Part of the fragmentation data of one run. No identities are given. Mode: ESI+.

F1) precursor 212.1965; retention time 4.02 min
m/z	Height
170.9624	167
184.9462	260
195.1003	88
195.9970	190
200.1020	163
212.1977	999

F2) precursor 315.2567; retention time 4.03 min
m/z	Height
145.0514	29
169.0964	27
177.0870	30
188.0929	36
198.1795	40
212.2000	999
213.2005	103
268.1517	31
273.8979	26
275.1148	32
290.1967	27
304.1176	20
313.2291	44

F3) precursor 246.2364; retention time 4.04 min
m/z	Height
164.9645	999
207.0540	414
217.1086	905
225.0964	562

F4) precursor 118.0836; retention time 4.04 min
m/z	Height
117.0707	224
117.9547	160
118.0859	999

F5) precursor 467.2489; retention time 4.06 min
m/z	Height
179.1053	176
191.1046	190
207.0539	245
241.1388	198
251.1177	203
298.8951	232
305.1379	210
322.9683	187
370.8761	243
377.9212	310
386.8551	232
395.7993	205
399.8228	201
407.8759	198
452.2399	248
459.7314	190
465.2122	212
467.2559	999

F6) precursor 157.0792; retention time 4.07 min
m/z	Height
124.9742	287
157.0818	999

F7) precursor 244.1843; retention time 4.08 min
m/z	Height
139.1093	68
163.1463	130
180.1707	150
198.1794	111
209.1569	97
225.0837	102
226.1795	999
226.2215	91
227.1878	128

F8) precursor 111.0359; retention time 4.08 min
m/z	Height
90.5242	624
97.0314	276
98.5110	443
99.5293	999
100.3307	46

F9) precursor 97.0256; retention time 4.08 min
m/z	Height
87.0010	999

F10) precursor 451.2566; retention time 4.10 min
m/z	Height
133.0847	375
135.1186	327
177.1125	334
191.1038	375
196.0624	364
251.1310	999
257.1111	297
272.8318	371
283.1868	345
309.1705	535
335.1696	460
349.8907	342
366.6812	453
385.8820	442
399.1945	345
448.7133	368
449.1994	316
449.2703	579

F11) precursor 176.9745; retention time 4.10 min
m/z	Height
105.0277	292
158.9807	999
173.0455	999

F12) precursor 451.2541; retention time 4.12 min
m/z	Height
120.0876	354
167.0661	569
188.0960	472
203.0931	455
217.0445	417
222.0720	333
282.8534	472
288.9951	417
289.9644	426
299.9218	375
307.1613	405
322.8876	518
337.1686	388
357.2147	367
391.2143	447
445.2379	451
449.2488	999
449.2944	472

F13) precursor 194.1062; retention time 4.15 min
m/z	Height
95.0845	190
95.1013	50
120.0474	180
140.9609	292
149.1196	218
158.9686	342
159.1205	142
173.0434	195
176.9818	999

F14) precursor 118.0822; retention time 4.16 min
m/z	Height
116.9709	98
118.0329	198
118.0851	999

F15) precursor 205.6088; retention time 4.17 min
m/z	Height
81.0610	230
100.9915	297
115.0785	432
138.0415	444
142.0124	270
148.0620	456
157.0545	75
158.0803	341
159.0904	274
167.1828	83
170.0901	511
180.1047	317
185.0974	837
187.0022	404
194.1062	999
198.0745	44
201.0804	218
203.1130	710

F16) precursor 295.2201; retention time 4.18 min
m/z	Height
91.0547	234
109.1049	355
139.1136	301
141.1677	236
152.1137	284
171.0987	231
181.1523	310
185.1316	287
189.1145	284
209.1221	298
249.2072	236
258.1312	228
259.2110	281
260.2065	231
267.0573	563
275.1662	264
277.2189	999
278.9042	259

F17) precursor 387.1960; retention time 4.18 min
m/z	Height
131.0704	332
144.9571	372
197.0154	385
213.0789	293
217.0851	335
231.0871	388
258.9152	306
275.2005	339
285.0748	296
287.1128	736
316.8463	424
327.0668	430
329.9460	417
341.2525	588
349.1609	329
369.1974	999
370.1881	404
370.8774	562

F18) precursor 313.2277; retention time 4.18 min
m/z	Height
86.1068	192
107.0817	170
109.1018	190
133.1027	203
145.1048	166
147.1198	174
151.1087	258
161.0583	158
163.1084	186
173.1210	254
193.0906	252
207.1539	203
232.9239	188
244.9470	164
277.2258	158
277.3481	268
289.8908	227
295.2269	999

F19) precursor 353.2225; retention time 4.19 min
m/z	Height
165.1309	396
192.1239	446
208.1064	509
216.1159	427
221.0993	459
239.0080	421
251.1386	534
254.1153	942
263.1566	427
278.8527	352
301.2040	396
307.0177	616
317.8697	999
334.1880	358
338.1359	270
342.1893	980
351.2246	653
351.2729	666

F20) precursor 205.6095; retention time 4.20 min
m/z	Height
135.1192	834
145.1049	699
164.0509	766
168.9213	553
183.0152	873
186.9413	718
187.0914	999
191.9538	640
203.1113	999

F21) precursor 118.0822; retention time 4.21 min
m/z	Height
118.0844	999

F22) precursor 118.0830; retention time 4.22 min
m/z	Height
97.4907	194
115.5011	29
118.0852	999

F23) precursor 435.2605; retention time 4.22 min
m/z	Height
117.0788	497
117.0929	627
159.0630	457
177.1135	562
183.1160	482
191.1287	597
212.9302	567
216.1230	999
249.8547	572
279.1868	492
285.0184	482
285.1782	562
291.1935	507
302.8831	462
304.0751	492
313.2179	442
337.3998	477
417.2623	532

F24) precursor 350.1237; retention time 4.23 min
m/z	Height
163.0705	847
191.0162	493
242.1381	420
247.1343	618
248.1763	506
250.0076	440
288.1111	460
295.2845	591
297.1455	486
306.8657	683
312.8827	552
314.0806	526
322.9110	420
322.9660	624
326.1029	519
327.0966	657
332.1140	999
333.1500	513

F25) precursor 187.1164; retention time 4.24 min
m/z	Height
132.9035	654
147.0083	799
147.9645	836
150.9131	654
168.9947	999
169.0886	336
170.9538	717
184.9635	836

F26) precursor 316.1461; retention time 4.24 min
m/z	Height
83.0819	149
109.0641	321
109.1033	325
122.9870	172
162.0195	999
200.9107	71
230.9321	588
238.0983	180
265.1086	47
270.9269	90
292.1033	102
292.7247	71
301.9218	321
314.1746	353

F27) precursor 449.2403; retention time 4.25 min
m/z	Height
147.1048	999
148.1000	618
182.0640	668
215.1423	474
240.0988	699
278.9547	618
293.1464	555
305.1743	774
338.6526	518
350.1231	599
366.9665	549
378.9891	506
379.3480	543
393.2255	506
411.2602	537
412.8797	606
446.9703	500
447.2923	681

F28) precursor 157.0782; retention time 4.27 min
m/z	Height
85.1475	999
132.2793	999
139.1061	832

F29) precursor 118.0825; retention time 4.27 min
m/z	Height
99.9475	102
100.0215	98
100.9972	88
118.0856	999

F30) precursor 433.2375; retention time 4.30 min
m/z	Height
135.0784	445
139.1087	411
157.0846	386
198.1051	999
214.0508	361
245.1105	453
245.1416	928
245.1748	319
250.1601	357
265.1356	365
281.1345	323
354.8053	344
361.1711	336
366.9327	357
390.2159	374
410.4357	592
415.2362	474
431.2549	327

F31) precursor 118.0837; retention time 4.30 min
m/z	Height
86.0231	177
100.0233	241
118.0841	999

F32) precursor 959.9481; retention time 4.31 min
m/z	Height
167.0716	712
247.9356	614
283.1140	999
283.9279	802
349.0553	589
358.1448	573
483.5266	606
534.7101	802
626.3218	589
669.8013	794
711.7260	728
724.2393	622
814.1862	990
824.6760	556
838.4214	892
857.2153	614
940.9506	606
958.0164	606

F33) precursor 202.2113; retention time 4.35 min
m/z	Height
95.0834	999
154.9198	173
172.0345	970
184.9840	538

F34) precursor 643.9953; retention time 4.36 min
m/z	Height
89.0593	999
133.0872	531
163.1083	599
164.1019	668
177.1181	754
259.0753	554
276.1562	531
277.2278	702
278.1295	462
281.1350	474
298.2076	634
355.2283	537
356.9245	588
548.7554	611
589.3510	468
605.8235	514
608.8337	508
618.6769	737

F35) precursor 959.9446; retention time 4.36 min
m/z	Height
161.0607	571
274.0272	527
305.1679	582
328.0123	455
390.0529	445
403.1498	489
435.1005	494
498.2228	483
519.4906	538
575.2581	532
617.1671	593
766.2042	489
833.3683	735
911.5703	455
949.9887	494
957.4944	455
957.8096	494
957.9813	999

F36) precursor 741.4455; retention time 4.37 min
m/z	Height
91.0526	575
103.0738	814
117.0876	655
157.1019	681
161.0580	714
222.1466	834
349.1946	608
359.9452	549
471.8380	562
477.2264	635
558.0588	622
563.6685	608
578.8622	781
599.9748	734
627.4059	999
718.0983	675
720.4017	760
737.5092	834

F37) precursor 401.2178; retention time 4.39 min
m/z	Height
89.0483	794
89.0687	589
103.0759	484
191.1389	546
212.1174	608
221.1315	788
253.1646	682
270.2401	999
296.8955	577
314.6847	664
334.9035	744
341.2295	527
348.7252	534
358.6718	639
360.3622	738
361.9037	515
378.3948	620
381.2280	627

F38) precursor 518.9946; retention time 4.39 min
m/z	Height
124.0824	375
133.0846	460
168.1078	592
177.1130	925
196.0825	521
233.0801	546
251.0929	400
303.1266	336
330.8784	350
395.4810	992
433.9406	375
480.4728	346
498.4893	757
507.5005	999
508.0056	464
516.3486	446
517.2358	453
517.3096	646

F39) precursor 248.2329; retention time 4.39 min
m/z	Height
91.0522	871
145.9623	466
156.1690	533
165.0874	668
204.9962	398
212.9198	526
226.9909	236
230.9590	533
235.0939	695
236.1312	661
237.9977	999

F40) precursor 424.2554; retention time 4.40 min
m/z	Height
89.0650	309
103.0738	778
117.0885	766
147.0957	420
177.1153	431
179.1252	328
190.1220	351
191.1282	999
229.1134	343
248.9628	389
276.1641	347
283.2077	427
287.2069	328
339.9085	389
359.2189	332
404.2518	408
405.2675	332
422.2289	366

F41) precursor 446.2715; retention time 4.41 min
m/z	Height
103.0748	690
117.0881	579
147.1009	999
151.0833	265
165.1042	342
167.0711	250
177.1100	432
179.1277	268
191.0113	224
191.1069	263
202.1134	252
234.1371	263
255.1055	337
273.1030	250
297.1390	317
320.8362	227
353.0482	293
403.2309	237

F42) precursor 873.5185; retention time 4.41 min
m/z	Height
125.0749	727
177.0888	516
177.1146	521
229.1713	500
265.1450	423
307.8792	413
316.8215	624
337.1115	527
404.1595	418
446.7449	413
577.2783	586
642.7179	423
761.3474	527
769.4100	999
801.6920	516
802.1083	472
808.5911	461
871.4575	434

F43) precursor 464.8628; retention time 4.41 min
m/z	Height
87.0428	738
100.0510	947
103.0751	987
131.0999	666
202.1071	712
223.0686	627
234.1192	653
279.1103	660
283.1908	653
327.1980	633
331.8831	666
336.8799	849
363.6714	999
374.8180	633
388.8847	777
427.2002	875
446.8669	830
463.2120	744

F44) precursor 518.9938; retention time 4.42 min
m/z	Height
102.0680	329
115.0736	338
179.0735	280
305.1817	352
317.0913	266
336.1899	266
406.9008	312
415.2153	289
430.3866	352
447.2398	269
459.2711	383
459.8146	426
498.4869	810
507.4940	999
510.0062	341
516.6136	418
517.2822	472
517.3259	492

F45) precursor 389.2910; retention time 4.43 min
m/z	Height
145.1080	238
146.0774	355
204.0080	151
229.1435	220
241.0731	157
247.1608	160
260.9237	186
269.8757	169
270.2390	999
271.2458	275
287.1171	166
314.8360	189
315.1526	155
350.8662	151
352.8651	315
369.1969	133
370.8739	342
371.0060	129

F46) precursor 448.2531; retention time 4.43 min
m/z	Height
103.0760	999
147.1003	531
180.1113	606
193.1221	861
235.1126	643
240.0745	600
241.1647	537
249.1121	562
254.1163	537
305.1693	474
316.6612	762
340.8850	668
369.8652	500
409.3722	868
415.2131	550
430.8313	581
445.2629	543
446.2410	493

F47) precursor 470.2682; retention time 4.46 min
m/z	Height
89.0581	333
103.0780	526
104.0790	598
117.0880	418
123.1203	326
129.0851	382
133.0884	594
185.1007	330
271.9223	441
332.9119	395
337.0989	447
381.0482	336
383.1506	353
424.9904	382
459.1971	356
467.2656	395
467.7850	999
468.2660	382

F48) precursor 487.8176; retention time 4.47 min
m/z	Height
101.0602	272
103.0752	603
133.0836	537
147.1008	999
161.1237	307
173.0968	342
177.1178	218
187.0273	230
191.1274	314
195.1165	265
202.1116	467
233.0660	211
269.9218	216
281.1997	237
359.9525	209
369.3658	274
392.2230	213
404.2235	246

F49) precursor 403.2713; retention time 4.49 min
m/z	Height
159.1242	58
167.0507	40
177.0214	43
195.1202	44
226.1833	35
226.2161	404
227.2260	74
268.9431	26
270.2412	999
270.3005	36
271.2472	76
272.2372	41
284.2222	48
285.2238	52
332.2167	32
386.9988	40
393.1941	30
403.2773	256

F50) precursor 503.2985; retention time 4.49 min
m/z	Height
89.0587	250
90.0761	363
103.0758	999
117.0883	234
133.0846	463
176.1376	208
191.1270	223
284.8589	216
302.2186	250
353.9438	313
369.8730	281
417.2088	216
446.3159	210
467.2892	292
495.7203	271
499.8013	210
501.2451	210
501.3098	371

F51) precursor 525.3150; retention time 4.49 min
m/z	Height
75.0333	179
87.0421	237
89.0564	354
98.9724	187
103.0748	999
104.0767	244
117.0904	281
147.1014	997
161.1176	536
204.1424	252
223.1568	179
353.0110	204
387.0367	196
449.8746	184
465.2830	209
497.4376	194
522.3389	208
522.3845	180

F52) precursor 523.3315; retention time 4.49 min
m/z	Height
87.0471	320
101.0546	317
103.0746	524
117.0910	548
118.0824	295
147.1102	344
177.1120	513
191.1318	349
198.1471	414
221.1375	400
253.1593	295
343.2675	290
360.2014	295
498.4898	295
498.6649	338
507.4991	553
521.3169	999
521.8113	390

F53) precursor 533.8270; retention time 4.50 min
m/z	Height
89.0625	281
95.0531	147
103.0738	999
117.0860	296
147.0982	271
202.1196	178
209.1327	149
251.1195	149
271.9236	181
307.1536	184
350.8253	210
359.8735	145
442.4908	202
477.2653	165
486.8362	209
516.3576	152
531.2939	218
531.3668	239

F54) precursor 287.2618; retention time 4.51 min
m/z	Height
178.8972	23
204.1010	25
216.1836	20
226.2158	999
227.2176	122
270.2442	184

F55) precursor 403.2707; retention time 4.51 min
m/z	Height
79.0543	43
103.0796	52
118.0864	33
133.0727	40
191.1354	39
216.9283	35
226.1677	32
226.2145	999
227.2224	138
270.2421	591
270.3156	33
271.2424	85
284.2213	76
299.8299	55
324.2231	31
329.0841	31
393.7119	36
401.2321	43

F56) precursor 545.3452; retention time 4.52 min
m/z	Height
103.0757	999
117.0678	391
117.0914	582
121.0253	225
147.1014	710
167.0215	246
189.0137	234
217.1201	250
285.0089	253
293.1735	296
302.3478	237
388.8999	269
437.8408	250
460.2321	260
527.0034	230
543.2480	364
543.3289	739
545.3428	601

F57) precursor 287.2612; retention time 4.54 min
m/z	Height
112.1234	214
133.0605	102
187.1061	127
192.8751	85
218.1437	26
225.2163	119
226.2175	999
226.8722	21
227.2129	146
237.0520	132
257.9481	140
266.0524	246
271.0493	174
285.2748	202

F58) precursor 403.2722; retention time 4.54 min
m/z	Height
129.0636	80
201.0835	101
220.0742	101
226.2133	105
250.1292	117
266.8416	66
270.2436	999
270.2842	71
271.2428	213
284.2284	54
292.9757	59
311.8190	53
329.8394	68
341.0233	77
361.1641	61
381.3675	58
387.1791	68
403.2780	156

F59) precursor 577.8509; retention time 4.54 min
m/z	Height
101.0542	517
117.0892	627
147.1028	999
174.1002	493
231.1400	888
239.0905	622
245.1418	523
246.1440	882
249.9330	674
281.1119	836
321.1603	523
400.8472	592
431.2061	523
459.2420	575
502.2823	511
547.3090	558
561.3010	546
577.8580	976

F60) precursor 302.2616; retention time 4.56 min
m/z	Height
171.1931	93
177.1617	69
183.1721	92
221.2216	76
226.2223	396
227.2155	115
235.2138	73
236.2376	182
237.2358	110
237.2599	75
246.2249	114
248.2375	76
264.2321	90
266.2468	999
267.2511	490
284.2235	124
284.2583	347
302.2640	137

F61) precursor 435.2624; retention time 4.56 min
m/z	Height
89.0587	142
99.0888	170
103.0750	191
103.1067	168
136.9150	170
158.0938	163
185.1027	145
191.1311	166
231.0945	145
295.2190	168
296.1637	178
299.0826	150
359.1920	191
384.6941	145
393.2368	145
419.2043	191
433.2577	346
435.2683	999

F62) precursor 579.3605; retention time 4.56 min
m/z	Height
95.0831	772
103.0710	600
133.0848	855
136.1216	751
137.0965	682
147.1195	744
173.0963	655
275.1490	696
286.9837	607
325.0468	710
329.1978	689
359.1380	738
397.2801	786
492.0322	758
536.8150	786
543.2988	813
576.8313	613
577.3327	999

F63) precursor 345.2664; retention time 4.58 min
m/z	Height
226.2153	999
227.2191	149

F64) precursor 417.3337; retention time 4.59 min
m/z	Height
114.1033	696
115.0358	542
177.1281	547
304.3395	553
312.2874	755
329.1636	468
330.3813	595
332.1642	494
356.3223	489
358.2853	999
358.3154	463
359.2968	600
363.8911	579
364.8448	500
373.3596	616
373.4008	468
398.8876	648
408.3623	473

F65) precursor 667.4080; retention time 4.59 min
m/z	Height
134.0935	768
162.1068	646
167.0641	748
209.1422	687
323.1599	578
351.8815	687
401.2236	782
402.0922	625
409.1547	639
410.9055	625
415.2995	557
433.2389	646
490.3199	550
559.8105	693
566.7017	557
592.8679	999
665.3627	544
665.3947	931

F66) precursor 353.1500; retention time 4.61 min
m/z	Height
147.0830	118
212.0323	56
222.0625	129
269.1963	67
280.9270	75
290.9007	49
308.8983	47
311.9994	35
313.2076	51
314.9566	91
316.8792	48
319.1659	90
346.0738	104
350.8872	60
351.2650	78
353.1550	999

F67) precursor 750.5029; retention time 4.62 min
m/z	Height
103.0731	999
117.0936	344
169.1216	392
233.1749	344
291.1727	336
342.0953	416
349.1955	360
361.2290	324
391.7390	376
401.2367	336
436.1515	380
479.0778	308
484.9262	380
566.2457	312
581.3417	368
617.2940	388
707.3375	324
747.4082	332

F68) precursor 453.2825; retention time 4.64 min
m/z	Height
103.0747	969
117.0916	999
147.0992	451
161.1176	279
177.1133	415
187.1143	250
191.1532	252
240.2262	245
255.7900	320
258.1862	277
276.1441	243
295.9858	241
312.6841	271
319.1928	256
381.2539	231
399.2563	233
415.2435	241
444.2116	250

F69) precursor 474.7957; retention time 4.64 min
m/z	Height
103.0742	999
117.0908	568
133.0854	366
147.1005	537
158.0910	336
161.1173	235
162.1323	121
167.0347	188
177.1129	539
178.1118	136
179.1300	119
191.1302	244
209.1389	150
217.1278	123
231.1377	159
267.1786	135
431.2651	143
474.7942	391

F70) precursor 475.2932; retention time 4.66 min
m/z	Height
103.0703	334
117.0904	999
133.0853	405
140.0824	172
147.1010	314
151.0690	175
161.1133	370
165.0994	172
177.1082	732
189.0467	187
191.1255	363
202.1168	169
250.1709	191
311.8723	175
343.8482	185
352.2477	228
377.6630	220
410.2485	185

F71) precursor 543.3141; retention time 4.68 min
m/z	Height
103.0738	913
117.0889	571
118.0964	394
133.0827	531
147.1014	942
161.1179	279
177.1093	341
191.1298	480
231.1423	450
250.8019	246
403.2331	260
407.2242	334
426.2755	279
507.4989	273
525.4702	260
540.3279	538
540.8423	999
541.3522	849

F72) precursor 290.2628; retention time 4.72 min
m/z	Height
107.0721	158
211.1311	80
226.2635	69
236.1465	36
242.2589	110
249.1278	119
254.0854	66
254.2446	92
260.9175	88
267.0997	62
267.1196	46
268.9579	93
269.9243	112
270.1435	135
272.2564	619
281.1588	135
288.2928	80
290.2671	999

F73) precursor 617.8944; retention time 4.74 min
m/z	Height
89.0596	775
103.0752	891
133.0826	999
147.0995	854
165.0500	427
177.1105	771
187.0750	460
191.1322	464
225.1869	419
289.9546	547
307.1717	485
323.1726	415
398.2010	427
512.2709	531
568.7463	456
600.6002	547
615.3087	593
616.3675	804

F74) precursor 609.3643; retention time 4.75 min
m/z	Height
95.0502	246
103.0767	454
117.1283	301
133.0873	409
137.0937	268
177.1121	257
221.1335	257
258.1406	220
261.1652	246
282.1468	257
325.1968	291
472.8191	362
493.3105	236
544.3267	278
606.8407	273
606.8812	564
607.3857	312
609.3658	999

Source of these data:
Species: Homo sapiens
MS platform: maXis
Material: facial skin swab
Extract: ethanol-water 1:1
Method: C18 reverse phase, ESI positive, maXis
Clinical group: healthy
Title: Shiseido skin samples
